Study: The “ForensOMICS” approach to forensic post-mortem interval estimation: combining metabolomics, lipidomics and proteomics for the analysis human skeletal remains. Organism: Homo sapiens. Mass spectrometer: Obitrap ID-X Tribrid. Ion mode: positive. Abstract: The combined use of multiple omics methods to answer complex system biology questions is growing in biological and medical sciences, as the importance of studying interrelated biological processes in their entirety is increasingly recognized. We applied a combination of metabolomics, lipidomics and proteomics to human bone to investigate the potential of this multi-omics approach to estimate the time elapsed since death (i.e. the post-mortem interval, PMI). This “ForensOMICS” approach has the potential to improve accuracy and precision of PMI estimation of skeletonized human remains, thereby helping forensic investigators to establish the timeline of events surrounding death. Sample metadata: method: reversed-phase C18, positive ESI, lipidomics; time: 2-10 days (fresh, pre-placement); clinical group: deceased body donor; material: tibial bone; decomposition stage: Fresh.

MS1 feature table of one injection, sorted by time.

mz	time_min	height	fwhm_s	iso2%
967.801	9.21	6.4e5	17	-
923.639	9.21	4.4e5	28	-
813.621	9.21	4.0e5	5	-
902.630	9.21	4.0e5	7	-
690.998	9.21	3.6e5	4	-
803.692	9.21	3.4e5	3	-
951.726	9.21	3.1e5	18	-
990.838	9.21	2.8e5	7	-
825.701	9.21	2.8e5	6	-
761.548	9.21	2.6e5	22	-
837.091	9.21	2.6e5	10	-
977.744	9.21	2.6e5	15	-
673.530	9.21	2.4e5	6	-
948.786	9.22	1.5e6	19	-
940.781	9.22	8.0e5	17	-
970.771	9.22	6.7e5	11	-
944.756	9.22	6.1e5	17	-
808.703	9.22	6.1e5	6	-
990.796	9.22	5.4e5	16	-
993.750	9.22	5.2e5	19	-
1052.768	9.22	5.1e5	16	-
988.781	9.22	5.1e5	21	-
1014.797	9.22	3.7e5	7	-
897.757	9.22	2.7e5	11	-
607.765	9.22	2.6e5	11	-
585.442	9.22	2.5e5	16	-
826.711	9.22	2.4e5	3	-
792.672	9.23	1.6e6	9	-
922.771	9.23	1.1e6	19	-
972.786	9.23	1.0e6	30	-
960.821	9.23	9.8e5	11	-
804.672	9.23	8.9e5	7	-
767.660	9.23	8.8e5	7	-
998.802	9.23	8.3e5	9	-
900.729	9.23	7.4e5	16	-
843.584	9.23	7.3e5	13	-
960.739	9.23	6.1e5	3	-
776.641	9.23	4.6e5	5	-
894.738	9.23	3.9e5	14	-
583.411	9.23	3.6e5	15	-
